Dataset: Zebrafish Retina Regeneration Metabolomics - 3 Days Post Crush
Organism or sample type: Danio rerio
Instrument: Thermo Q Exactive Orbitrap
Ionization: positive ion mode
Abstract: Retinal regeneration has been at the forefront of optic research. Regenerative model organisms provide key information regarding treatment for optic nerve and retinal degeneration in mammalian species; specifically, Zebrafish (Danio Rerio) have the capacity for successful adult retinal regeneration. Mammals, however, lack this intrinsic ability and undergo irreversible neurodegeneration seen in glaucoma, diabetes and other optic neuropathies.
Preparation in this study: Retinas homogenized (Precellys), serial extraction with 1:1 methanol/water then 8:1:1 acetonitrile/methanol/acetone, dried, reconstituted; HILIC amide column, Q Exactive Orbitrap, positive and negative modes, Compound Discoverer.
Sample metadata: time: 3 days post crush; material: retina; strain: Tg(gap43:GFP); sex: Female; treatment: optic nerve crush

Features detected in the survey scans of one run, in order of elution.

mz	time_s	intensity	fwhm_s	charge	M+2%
962.537	324	2.0e5	9	1	102
320.075	324	1.9e5	5	-	-
255.063	325	1.0e6	15	-	-
209.170	325	7.9e5	4	-	-
243.099	325	5.5e5	10	1	-
173.057	325	3.9e5	10	-	-
294.843	325	2.3e5	15	-	-
350.122	325	1.9e5	4	-	-
126.921	325	1.7e5	7	-	-
299.198	325	1.7e5	10	-	-
138.102	326	2.3e6	3	-	-
374.808	326	4.9e5	15	-	-
158.117	326	4.1e5	6	-	-
313.213	326	1.8e5	12	1	-
351.099	326	1.8e5	12	1	-
196.073	326	1.5e5	4	-	-
546.727	327	1.8e5	14	-	-
376.806	327	1.8e5	13	-	-
123.055	328	1.9e6	3	-	-
115.087	328	1.1e6	8	1	-
153.042	328	4.6e5	7	-	-
160.097	328	4.6e5	6	-	-
198.053	328	2.7e5	6	-	-
152.022	328	1.6e5	20	-	-
109.076	329	3.1e6	3	1	-
139.100	329	1.1e6	5	1	-
152.118	329	4.6e5	6	-	-
160.108	329	2.3e5	6	-	-
241.051	329	1.6e5	5	-	-
293.053	331	1.9e6	5	1	8
171.005	331	5.8e5	5	-	-
174.112	331	5.4e5	7	-	-
138.100	331	4.9e5	5	-	-
134.081	331	3.3e5	10	-	-
181.145	331	2.4e5	5	-	-
136.076	331	2.2e5	8	-	-
182.081	332	1.2e6	7	1	-
281.106	332	1.2e6	5	1	-
274.131	332	8.5e5	4	-	-
133.049	332	5.2e5	7	-	-
